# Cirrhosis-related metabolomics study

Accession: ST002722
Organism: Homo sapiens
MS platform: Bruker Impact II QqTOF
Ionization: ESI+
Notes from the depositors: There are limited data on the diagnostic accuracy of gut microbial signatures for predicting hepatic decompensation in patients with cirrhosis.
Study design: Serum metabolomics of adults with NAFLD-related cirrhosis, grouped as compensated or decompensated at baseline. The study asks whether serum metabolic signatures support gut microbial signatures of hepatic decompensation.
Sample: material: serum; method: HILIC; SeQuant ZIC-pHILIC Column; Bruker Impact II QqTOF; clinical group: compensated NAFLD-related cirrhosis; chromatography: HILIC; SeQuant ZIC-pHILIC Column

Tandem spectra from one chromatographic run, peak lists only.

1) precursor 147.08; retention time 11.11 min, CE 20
{"x": [84.05,130.06], "relInt": [999,320]}

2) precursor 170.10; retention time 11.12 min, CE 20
{"x": [83.06,96.07,97.08,109.08,124.09,170.10], "relInt": [173,277,116,138,999,117]}

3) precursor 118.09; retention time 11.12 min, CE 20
{"x": [118.09], "relInt": [999]}

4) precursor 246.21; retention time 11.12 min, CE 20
{"x": [88.08,228.20,246.21], "relInt": [216,200,999]}

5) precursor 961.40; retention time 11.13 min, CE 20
{"x": [944.38], "relInt": [999]}

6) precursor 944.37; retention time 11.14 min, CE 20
{"x": [944.37], "relInt": [999]}

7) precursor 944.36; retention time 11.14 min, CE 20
{"x": [944.36], "relInt": [999]}

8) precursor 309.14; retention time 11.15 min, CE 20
{"x": [84.05,97.03,130.05,147.08,208.07,225.10,273.11,291.13,309.14], "relInt": [183,684,970,177,475,401,999,574,538]}

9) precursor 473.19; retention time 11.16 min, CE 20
{"x": [102.06], "relInt": [999]}

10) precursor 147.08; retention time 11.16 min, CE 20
{"x": [84.05,130.05], "relInt": [999,231]}

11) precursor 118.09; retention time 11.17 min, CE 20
{"x": [118.09], "relInt": [999]}

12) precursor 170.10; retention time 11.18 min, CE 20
{"x": [83.06,96.07,109.08,124.09,170.10], "relInt": [184,160,142,999,176]}

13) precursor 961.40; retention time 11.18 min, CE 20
{"x": [944.37,945.38], "relInt": [999,502]}

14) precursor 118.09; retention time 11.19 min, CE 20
{"x": [118.09], "relInt": [999]}

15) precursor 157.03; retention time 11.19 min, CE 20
{"x": [98.98], "relInt": [999]}

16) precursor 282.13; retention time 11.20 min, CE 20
{"x": [72.08,216.13,262.13], "relInt": [351,503,999]}

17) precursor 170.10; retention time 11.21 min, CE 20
{"x": [83.06,96.07,97.08,109.08,124.09,170.10], "relInt": [158,170,134,145,999,158]}

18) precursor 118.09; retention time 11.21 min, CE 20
{"x": [118.09], "relInt": [999]}

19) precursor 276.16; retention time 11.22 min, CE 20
{"x": [84.08,98.98,116.99,157.02,175.03], "relInt": [321,999,274,314,327]}

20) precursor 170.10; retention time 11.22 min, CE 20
{"x": [83.06,96.07,109.08,124.09,170.10], "relInt": [178,239,232,999,223]}

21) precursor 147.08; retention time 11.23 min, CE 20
{"x": [84.05,130.06], "relInt": [999,275]}

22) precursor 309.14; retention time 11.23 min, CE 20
{"x": [97.03,130.06,147.08,208.07,225.09,273.11,291.13,309.14], "relInt": [592,816,236,404,413,999,633,425]}

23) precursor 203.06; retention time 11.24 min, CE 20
{"x": [101.01,119.03], "relInt": [885,999]}

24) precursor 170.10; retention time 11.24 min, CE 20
{"x": [83.06,96.07,97.08,109.08,124.09,170.10], "relInt": [215,260,138,220,999,174]}

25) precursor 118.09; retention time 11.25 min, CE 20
{"x": [118.09], "relInt": [999]}

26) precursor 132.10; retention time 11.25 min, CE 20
{"x": [74.03], "relInt": [999]}

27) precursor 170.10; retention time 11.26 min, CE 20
{"x": [83.06,96.07,97.08,109.08,124.09,170.10], "relInt": [158,178,84,159,999,169]}

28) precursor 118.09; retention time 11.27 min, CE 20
{"x": [72.08,118.09], "relInt": [338,999]}

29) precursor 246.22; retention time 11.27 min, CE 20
{"x": [88.08,246.21], "relInt": [347,999]}

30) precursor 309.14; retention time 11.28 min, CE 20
{"x": [97.03,130.06,142.05,208.07,225.09,273.11,291.13,309.14], "relInt": [507,769,243,263,294,999,767,304]}
